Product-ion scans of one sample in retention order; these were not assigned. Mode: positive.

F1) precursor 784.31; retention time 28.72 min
285.230 71
286.239 20
312.233 17
313.377 56
511.303 94
512.312 46
522.508 25
523.492 100
537.386 15
538.403 18
539.348 40
540.619 16
555.250 21
557.434 31

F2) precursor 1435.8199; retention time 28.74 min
1199.879 46
1302.807 23
1346.426 23
1376.654 42
1397.576 31
1398.811 26
1400.268 100
1401.115 67
1403.812 30
1404.484 24
1405.342 42
1415.734 29
1416.480 48
1418.805 31

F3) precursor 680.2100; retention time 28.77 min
209.038 6
313.321 4
435.430 13
436.460 5
453.481 3
467.360 27
468.480 16
593.495 4
623.429 5
643.463 10
644.527 7
661.449 100
662.479 45
663.565 8

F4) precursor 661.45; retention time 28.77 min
209.135 13
210.122 8
326.369 24
337.347 8
435.425 14
436.363 26
452.375 65
453.422 12
549.352 11
561.513 9
562.507 33
605.397 38
643.504 100
644.622 10

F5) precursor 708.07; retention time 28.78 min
229.134 4
341.317 6
495.399 44
496.465 12
497.591 2
533.454 3
537.350 7
607.412 18
663.373 100
671.304 7
689.422 2
690.295 4
691.301 2

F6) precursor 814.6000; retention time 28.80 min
313.317 83
314.393 81
518.386 61
536.347 25
539.357 34
540.280 72
551.645 49
552.586 100
553.507 28
587.484 83
588.494 28
589.516 96
783.276 26
795.920 35

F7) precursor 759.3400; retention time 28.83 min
257.102 21
265.091 34
301.069 16
353.311 18
397.164 23
485.350 12
557.381 14
591.170 100
671.636 13
696.936 10
715.422 13
726.425 14
739.738 26
740.860 17

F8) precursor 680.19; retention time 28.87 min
435.292 9
436.423 4
467.379 35
468.468 21
619.205 5
620.297 7
623.353 8
643.338 12
644.447 5
645.454 6
660.610 14
661.430 100
662.527 51
663.547 10

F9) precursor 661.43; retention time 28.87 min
326.405 54
336.344 33
337.321 35
435.338 37
436.323 70
437.402 23
452.398 93
453.411 33
549.471 31
562.513 100
605.360 81
606.413 23
643.555 92
644.704 37

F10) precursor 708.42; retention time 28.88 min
496.469 13
497.494 4
515.296 3
537.346 6
607.452 20
663.419 100
672.409 3
689.297 3
690.542 10
691.189 34

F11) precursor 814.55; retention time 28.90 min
313.348 44
314.276 84
518.439 70
536.452 54
539.509 62
540.274 80
551.500 53
552.483 87
557.399 58
587.587 69
589.557 100
769.178 42
784.508 35
795.852 41

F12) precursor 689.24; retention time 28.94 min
553.228 10
554.242 4
598.241 18
599.222 9
612.244 8
613.385 4
629.334 4
639.383 4
657.293 54
658.236 100
659.245 48
660.311 6
671.272 87
672.269 32

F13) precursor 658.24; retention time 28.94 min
511.231 49
512.303 17
521.197 61
522.310 21
553.203 67
554.288 35
571.186 9
597.287 10
598.258 46
599.235 100
600.330 36
639.245 10
642.236 10
644.312 12

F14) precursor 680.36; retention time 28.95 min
435.470 12
467.388 10
468.411 27
567.320 5
606.490 5
619.180 7
620.194 5
623.462 8
635.779 7
644.403 7
648.368 7
661.479 100
662.480 52
663.504 14

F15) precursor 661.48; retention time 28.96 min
210.120 27
335.984 39
435.089 33
436.435 37
452.508 49
453.386 63
535.658 17
549.481 24
562.556 52
563.708 16
605.462 67
606.468 17
643.610 100
644.556 26

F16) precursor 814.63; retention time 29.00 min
509.777 25
518.419 56
536.416 100
537.438 36
540.371 50
541.185 29
551.708 54
552.528 68
577.151 49
587.485 47
589.365 28
642.482 26
729.588 48
796.321 35

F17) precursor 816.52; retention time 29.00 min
518.453 80
519.532 62
523.386 16
536.456 100
537.381 18
577.629 15
578.411 18
587.569 27
589.568 70
590.632 25
631.573 15
729.475 29
780.592 18
798.471 60

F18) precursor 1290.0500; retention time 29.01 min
1231.693 61
1235.627 42
1252.542 55
1253.395 74
1254.860 100
1256.658 62
1257.660 92
1262.674 45
1264.384 71
1265.355 51
1269.733 68
1270.887 69
1271.609 83
1272.359 86

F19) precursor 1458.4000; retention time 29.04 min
1246.070 42
1333.819 35
1402.995 44
1410.231 26
1413.210 60
1413.918 52
1414.879 90
1416.178 42
1422.832 82
1426.086 28
1431.928 100
1433.883 52
1438.728 27
1440.905 33

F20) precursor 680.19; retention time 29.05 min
435.424 15
467.430 31
468.349 8
619.160 7
620.648 6
623.375 9
643.441 15
647.236 5
648.341 7
660.744 25
661.534 100
662.515 40
663.502 16
678.496 7

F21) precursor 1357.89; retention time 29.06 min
691.216 81
692.313 76
1242.540 46
1297.951 39
1300.438 48
1304.536 57
1320.538 33
1321.884 35
1322.749 32
1323.667 55
1324.634 41
1331.091 100
1338.587 42
1339.843 94

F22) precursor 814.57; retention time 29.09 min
313.327 42
314.262 24
518.481 100
519.363 20
528.460 14
536.406 42
539.233 14
551.986 27
569.736 14
589.655 37
723.884 15
761.599 15
772.598 15
789.483 15

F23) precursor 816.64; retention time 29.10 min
518.445 22
519.330 65
536.640 18
537.432 48
589.560 100
590.499 32
591.671 67
605.408 60
689.702 21
729.749 20
767.194 19
796.766 20
797.806 33
805.258 22

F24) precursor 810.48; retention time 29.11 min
291.206 12
309.208 3
313.356 4
335.237 4
397.199 4
537.391 5
539.294 6
549.597 4
555.274 19
581.308 5
583.440 9
749.354 3
793.376 100
794.420 5

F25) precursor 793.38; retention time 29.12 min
247.264 26
291.194 100
305.238 22
309.235 27
317.235 32
335.202 24
343.357 28
353.151 24
549.482 19
573.283 33
661.317 29
667.336 17
705.323 37
749.291 44

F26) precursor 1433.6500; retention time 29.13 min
1113.214 100
1359.866 38
1361.735 42
1378.251 44
1399.706 64
1400.736 36
1401.703 29
1402.641 41
1407.469 49
1411.280 32
1412.155 43
1413.282 57
1414.260 65
1415.441 49

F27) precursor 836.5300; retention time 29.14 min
631.688 5
635.356 5
653.553 31
654.646 6
777.498 100
778.596 17
817.345 5
818.431 4

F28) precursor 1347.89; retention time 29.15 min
685.415 41
1251.175 41
1253.861 40
1299.333 100
1301.652 40
1302.385 47
1304.177 32
1311.327 32
1312.815 55
1315.612 36
1323.828 42
1327.991 88
1328.935 75
1329.714 38

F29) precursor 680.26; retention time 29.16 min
435.324 8
436.426 6
453.417 6
467.485 8
468.682 7
544.190 6
562.535 6
620.358 12
623.356 6
644.061 11
661.448 100
662.418 30
663.472 21
667.100 5

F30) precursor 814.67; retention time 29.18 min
314.233 39
459.410 19
518.371 100
519.419 25
536.383 94
540.393 28
551.275 18
552.500 22
557.604 28
587.496 22
589.679 27
652.464 20
689.463 29
796.358 53

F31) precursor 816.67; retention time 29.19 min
518.654 31
519.468 71
537.303 38
573.582 56
577.431 51
579.409 39
589.573 64
591.486 100
605.478 43
625.612 27
683.222 34
687.613 27
729.523 91
796.887 34

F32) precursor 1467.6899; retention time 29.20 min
1168.382 23
1318.229 23
1361.602 75
1369.280 30
1417.234 45
1420.806 66
1421.879 100
1429.818 25
1431.533 28
1433.078 24
1441.794 44
1442.651 35
1448.711 44
1450.018 39

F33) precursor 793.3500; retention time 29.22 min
247.256 30
261.063 12
279.208 22
289.351 16
291.265 100
309.142 31
333.322 12
335.090 47
441.151 13
485.463 17
529.422 16
667.193 19
705.453 39
749.374 40

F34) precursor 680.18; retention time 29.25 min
453.517 6
467.389 18
544.227 6
619.123 7
620.525 14
621.556 9
635.527 7
647.328 7
660.783 26
661.536 75
662.499 34
663.468 100
669.860 7
678.597 10

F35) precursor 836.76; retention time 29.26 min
631.645 3
653.606 26
654.593 7
777.545 100
778.560 20

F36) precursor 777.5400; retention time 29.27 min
631.599 12
632.730 4
653.519 100
654.590 26

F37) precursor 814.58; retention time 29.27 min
327.776 10
336.103 10
361.230 8
463.300 10
518.534 100
536.347 59
539.542 11
552.523 10
556.571 12
586.330 9
631.722 17
728.234 10
796.113 11
796.819 11

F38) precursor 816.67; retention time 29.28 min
518.409 60
519.474 88
536.252 49
537.291 26
559.344 26
573.353 28
589.503 71
590.752 59
605.432 100
718.769 25
729.419 29
766.928 37
781.271 24
798.983 48

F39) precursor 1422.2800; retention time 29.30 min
977.964 19
1077.935 21
1089.989 49
1090.989 11
1178.021 22
1189.982 61
1190.949 15
1289.883 100
1291.052 25
1309.239 11
1356.138 17
1379.852 13
1386.172 11
1388.996 14

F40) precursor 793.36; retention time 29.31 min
247.259 13
265.125 17
291.162 100
299.057 18
317.297 19
335.181 28
441.269 16
485.353 27
529.331 14
573.309 15
667.243 26
687.179 21
705.291 19
749.586 26

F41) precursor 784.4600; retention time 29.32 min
511.354 15
512.424 9
523.536 12
555.297 21
557.465 47
559.596 53
575.370 8
583.320 7
642.501 100
644.518 6
740.460 9
765.166 13
766.315 7
767.459 6

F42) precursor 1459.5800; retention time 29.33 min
1355.046 56
1357.199 57
1400.174 45
1409.431 55
1421.570 54
1423.202 62
1427.551 100
1429.893 42
1431.674 37
1432.967 60
1435.723 36
1438.180 34
1440.426 57
1441.132 42

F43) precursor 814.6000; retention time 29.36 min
313.242 18
518.526 100
519.694 19
536.408 91
537.694 24
552.435 30
567.058 19
587.678 20
589.506 43
689.332 18
729.612 94
767.726 22
778.525 18
796.331 53

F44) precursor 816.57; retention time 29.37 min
518.548 52
519.519 60
536.484 40
551.516 30
567.219 26
589.650 41
591.026 30
595.629 24
605.517 100
689.315 75
729.409 43
730.518 42
797.867 44
799.204 34

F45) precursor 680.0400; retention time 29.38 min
467.406 41
542.143 13
606.575 10
619.187 13
620.403 15
621.369 11
635.578 10
646.288 15
646.977 11
660.267 11
661.528 97
662.616 57
663.523 100
669.819 11

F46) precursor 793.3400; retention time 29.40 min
247.266 23
291.274 100
299.247 22
309.215 18
317.363 18
323.200 23
335.197 35
353.149 17
485.227 20
557.398 17
661.401 18
667.398 24
705.421 38
749.495 51

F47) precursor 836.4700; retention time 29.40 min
631.628 5
635.398 3
653.563 30
654.676 5
777.503 100
778.596 15
817.456 5
818.413 3

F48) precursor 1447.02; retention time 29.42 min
1281.532 50
1284.157 36
1298.873 37
1329.709 39
1373.488 44
1382.614 38
1400.230 42
1402.524 41
1404.572 40
1405.842 100
1411.975 59
1414.990 53
1415.856 49
1429.939 43

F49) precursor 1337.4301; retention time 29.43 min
673.268 83
1253.799 44
1267.094 66
1273.012 63
1292.517 100
1300.655 60
1301.833 44
1303.163 59
1304.815 49
1305.683 51
1311.548 98
1317.419 42
1318.531 62
1319.584 47

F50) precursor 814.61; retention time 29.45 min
313.167 15
314.349 17
518.565 100
536.413 65
551.399 29
567.459 16
589.554 24
634.427 20
689.482 42
729.560 61
784.554 16
795.750 24
796.688 96
803.809 34

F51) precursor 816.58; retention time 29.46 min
518.444 31
519.469 36
536.488 33
551.406 41
573.509 60
589.661 38
590.844 27
605.507 95
622.920 25
689.392 25
729.456 100
730.461 33
798.034 33
798.904 31

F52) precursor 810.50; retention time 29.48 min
265.188 3
291.280 11
309.187 4
335.189 6
353.228 4
397.159 3
485.313 3
549.490 3
555.328 6
705.440 3
749.446 4
792.717 7
793.376 100
794.448 11

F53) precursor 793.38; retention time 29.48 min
247.170 51
279.229 28
291.300 100
299.150 25
309.151 34
335.146 33
343.055 24
353.214 23
397.384 18
425.115 17
529.282 40
617.363 19
705.391 35
749.418 48

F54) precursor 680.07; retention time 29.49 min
435.445 12
467.507 37
495.445 12
542.525 19
618.851 30
620.654 26
621.428 12
623.209 24
643.339 25
660.760 34
661.459 100
662.345 34
663.412 95
670.005 12

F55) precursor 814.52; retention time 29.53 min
311.110 20
358.997 14
518.345 44
536.540 72
540.445 22
551.515 13
587.691 18
729.518 100
730.519 17
760.392 13
782.983 20
796.123 93
797.510 31
798.614 13

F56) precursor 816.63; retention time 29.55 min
518.489 25
519.603 32
536.460 21
551.467 38
573.340 18
589.861 47
591.204 18
605.380 43
689.503 17
729.458 100
730.521 38
797.375 41
798.625 91
799.543 19

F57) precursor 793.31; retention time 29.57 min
235.057 17
247.292 32
265.255 15
289.255 14
291.302 100
299.033 14
309.108 21
335.145 49
485.294 19
529.372 29
661.452 14
667.268 15
705.393 26
749.481 57

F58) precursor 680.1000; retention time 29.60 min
467.500 49
542.452 17
617.661 12
619.578 12
620.668 18
623.481 21
642.773 23
643.403 17
660.799 53
661.495 100
662.381 33
663.435 25
670.121 15
678.599 16

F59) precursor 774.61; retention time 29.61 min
478.502 20
517.439 13
536.505 21
575.454 31
576.401 12
632.492 100
633.521 21
680.178 11
713.311 26
714.497 23
747.145 13
755.632 40
756.638 63
757.509 33

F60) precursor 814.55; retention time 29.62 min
294.195 21
313.346 34
314.189 27
518.443 74
536.422 98
539.514 28
540.291 36
545.164 20
567.253 32
670.258 30
729.622 97
796.385 100
797.185 19
797.785 28

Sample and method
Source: Prochlorococcus marinus
MS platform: LTQ XL
Preparation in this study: Total lipid extract of culture; LTQ XL mass spectrometry, positive ion mode.
This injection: strain: MIT 9215; method: LTQ XL, positive mode; material: culture cells; extract: total lipid extract
Project: Prochlorococcus marinus str. MIT 9215 TLE positive mode
Tags: Cyanobacteria, intact polar lipids, Prochlorococcus
